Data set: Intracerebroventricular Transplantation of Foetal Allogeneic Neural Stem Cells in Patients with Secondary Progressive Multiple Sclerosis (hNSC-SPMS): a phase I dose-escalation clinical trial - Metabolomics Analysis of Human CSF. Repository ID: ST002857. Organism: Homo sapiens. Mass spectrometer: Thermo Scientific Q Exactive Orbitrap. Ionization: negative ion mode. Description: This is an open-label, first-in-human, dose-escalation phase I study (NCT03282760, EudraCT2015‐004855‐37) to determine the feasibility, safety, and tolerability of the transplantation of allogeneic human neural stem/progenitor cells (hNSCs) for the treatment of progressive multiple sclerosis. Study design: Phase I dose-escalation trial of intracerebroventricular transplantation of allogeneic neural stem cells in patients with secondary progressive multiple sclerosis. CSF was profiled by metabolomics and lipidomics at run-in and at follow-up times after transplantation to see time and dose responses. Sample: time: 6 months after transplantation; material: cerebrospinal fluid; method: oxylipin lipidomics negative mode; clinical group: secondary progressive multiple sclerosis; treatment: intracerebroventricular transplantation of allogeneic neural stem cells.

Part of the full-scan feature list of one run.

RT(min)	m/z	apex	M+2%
4.95	396.312	3.1e4	-
4.95	418.959	2.8e4	-
4.95	667.047	2.6e4	-
4.95	689.092	2.5e4	-
4.95	409.136	2.5e4	-
4.95	713.053	2.4e4	-
4.95	567.438	2.8e5	-
4.95	583.029	6.4e4	34
4.95	567.142	2.5e4	-
4.95	585.448	2.3e4	-
4.95	341.270	2.0e4	-
4.96	635.425	4.1e4	-
4.96	495.066	1.9e5	10
4.96	647.108	3.4e4	66
4.97	407.187	1.3e5	-
4.97	270.215	2.4e4	-
4.98	397.158	3.1e4	-
4.98	627.496	2.9e4	-
5.00	597.081	1.5e5	31
5.00	472.328	4.2e4	-
5.00	159.893	3.8e4	-
5.00	408.191	2.8e4	-
5.00	475.175	2.0e4	-
5.00	423.074	1.3e5	52
5.00	593.454	6.4e4	-
5.00	643.086	5.3e4	34
5.00	359.011	2.5e4	-
5.00	160.973	2.2e4	-
5.01	499.072	2.0e5	55
5.01	441.033	1.6e5	22
5.01	553.127	9.1e4	-
5.01	307.195	6.5e4	-
5.01	727.443	3.1e4	-
5.01	373.797	2.8e4	-
5.01	477.129	2.8e4	-
5.01	229.965	2.3e4	-
5.01	419.051	3.0e5	17
5.01	463.095	2.7e5	24
5.01	343.053	2.1e5	12
5.01	228.966	1.5e5	-
5.01	381.232	1.1e5	-
5.01	271.013	7.9e4	-
5.01	302.005	7.1e4	-
5.01	303.002	5.4e4	-
5.01	377.038	5.4e4	-
5.01	347.011	4.5e4	-
5.01	526.091	2.3e4	-
5.01	389.058	2.0e4	-
5.01	372.289	2.0e4	-
5.02	255.233	1.9e5	-
5.02	347.244	1.4e5	-
5.02	544.386	1.0e5	-
5.02	227.201	6.6e4	-
5.02	463.234	5.2e4	-
5.02	337.215	4.3e4	-
5.02	506.325	3.3e4	-
5.02	594.457	3.0e4	-
5.02	446.161	2.3e4	-
5.02	289.937	2.1e4	-
5.02	351.252	2.0e4	-
5.03	283.264	9.3e4	-
5.03	299.202	7.4e4	-
5.03	323.220	3.9e4	-
5.03	208.976	3.0e4	-
5.03	556.317	2.5e4	-
5.03	452.278	2.1e4	-
5.03	367.189	2.1e4	-
5.03	226.006	2.4e5	5
5.03	483.041	1.5e5	58
5.03	227.004	1.5e5	-
5.03	431.033	7.8e4	18
5.03	653.406	5.9e4	-
5.03	634.334	4.3e4	-
5.03	451.059	3.9e4	-
5.03	241.181	3.2e4	-
5.03	429.286	3.2e4	-
5.03	701.165	2.2e4	-
5.04	647.110	2.5e5	72
5.04	315.058	1.3e5	-
5.04	509.100	1.2e5	-
5.04	613.075	7.7e4	35
5.04	307.047	7.5e4	-
5.04	469.284	3.4e4	-
5.04	159.009	3.2e4	-
5.04	233.028	3.1e4	-
5.04	291.016	3.1e4	-
5.04	674.129	3.0e4	-
5.04	611.133	2.6e4	-
5.04	356.187	2.3e4	-
5.04	117.018	2.1e4	-
5.04	241.217	2.0e4	-
5.05	569.068	1.6e5	33
5.05	425.258	7.1e4	-
5.05	375.025	6.6e4	-
5.05	433.012	6.4e4	21
5.05	255.196	2.7e4	-
5.05	165.066	2.3e4	-
5.05	559.039	5.0e4	65
5.05	451.023	2.5e4	-
5.06	342.265	2.2e4	-
5.07	553.036	2.0e4	-
5.07	507.031	5.2e4	29
5.07	537.096	5.2e4	-
5.08	502.375	2.6e4	-
5.09	531.317	7.7e4	-
5.10	653.086	7.5e4	31
5.10	542.092	1.9e4	-
5.10	564.344	3.0e4	-
5.10	533.005	2.9e4	-
5.10	702.075	2.9e4	-
5.10	643.059	2.9e4	-
5.10	389.059	2.8e4	-
5.10	233.924	2.8e4	-
5.10	607.068	2.0e4	-
5.11	629.126	2.6e5	35
5.11	453.037	2.6e5	-
5.11	347.011	2.2e5	10
5.11	232.924	2.1e5	-
5.11	671.100	1.8e5	50
5.11	539.093	1.8e5	32
5.11	602.089	1.5e5	28
5.11	350.970	1.3e5	14
5.11	465.056	1.3e5	53
5.11	418.959	1.3e5	22
5.11	274.972	1.2e5	-
5.11	699.077	1.2e5	42
5.11	667.048	1.1e5	41
5.11	507.002	1.0e5	-
5.11	305.964	9.6e4	-
5.11	491.090	9.5e4	-
5.11	731.067	7.5e4	52
5.11	393.017	7.5e4	-
5.11	581.048	6.1e4	33
5.11	306.961	5.8e4	-
5.11	643.141	5.7e4	42
5.11	561.057	4.8e4	-
5.11	589.070	4.6e4	-
5.11	641.017	3.6e4	55
5.11	317.019	3.5e4	-
5.11	627.109	3.4e4	-
5.11	539.012	3.0e4	-
5.11	471.025	2.9e4	-
5.11	638.126	2.6e4	-
5.11	490.998	2.5e4	-
5.11	478.294	2.5e4	-
5.11	615.110	2.4e4	-
5.11	700.983	2.3e4	-
5.11	628.110	2.3e4	-
5.11	342.959	2.2e4	-
5.11	234.921	2.1e4	-
5.12	671.268	2.5e5	32
5.12	298.046	2.4e5	-
5.12	635.037	1.7e5	66
5.12	645.066	1.4e5	40
5.12	659.027	1.2e5	40
5.12	647.109	1.1e5	73
5.12	240.064	8.4e4	-
5.12	701.427	6.4e4	-
5.12	527.020	3.9e4	-
5.12	725.323	3.7e4	-
5.12	316.057	3.0e4	-
5.12	691.398	2.6e4	-
5.12	525.042	2.5e4	-
5.12	689.092	2.5e4	-
5.12	713.053	2.3e4	-
5.12	639.127	2.0e4	-
5.12	315.058	1.7e5	-
5.12	611.133	3.4e4	-
5.12	701.165	3.0e4	-
5.12	651.106	2.6e4	-
5.12	317.054	2.3e4	-
5.12	674.129	2.0e4	-
5.13	623.126	6.7e4	30
5.13	632.125	3.1e4	-
5.13	698.287	2.7e4	-
5.14	415.147	3.2e4	-
5.15	583.256	1.6e5	7
5.15	369.141	8.4e4	-
5.15	333.138	5.8e4	-
5.15	605.238	2.5e4	-
5.15	581.241	2.1e4	-
5.15	257.212	1.9e4	-
5.16	505.302	2.1e4	-
5.17	553.036	3.1e4	-
5.17	434.304	3.0e4	-
5.17	613.075	5.3e4	40
5.18	358.014	7.5e4	-
5.18	359.010	4.5e4	-
5.18	573.091	3.5e4	-
5.19	643.086	5.7e4	40
5.19	477.370	2.7e4	-
5.19	633.058	2.5e4	61
5.20	523.062	3.0e5	26
5.20	597.081	1.7e5	35
5.20	271.228	8.0e4	-
5.20	559.039	4.6e4	63
5.20	569.067	4.3e4	24
5.20	433.011	4.3e4	-
5.20	299.259	3.7e4	-
5.20	451.023	2.1e4	-
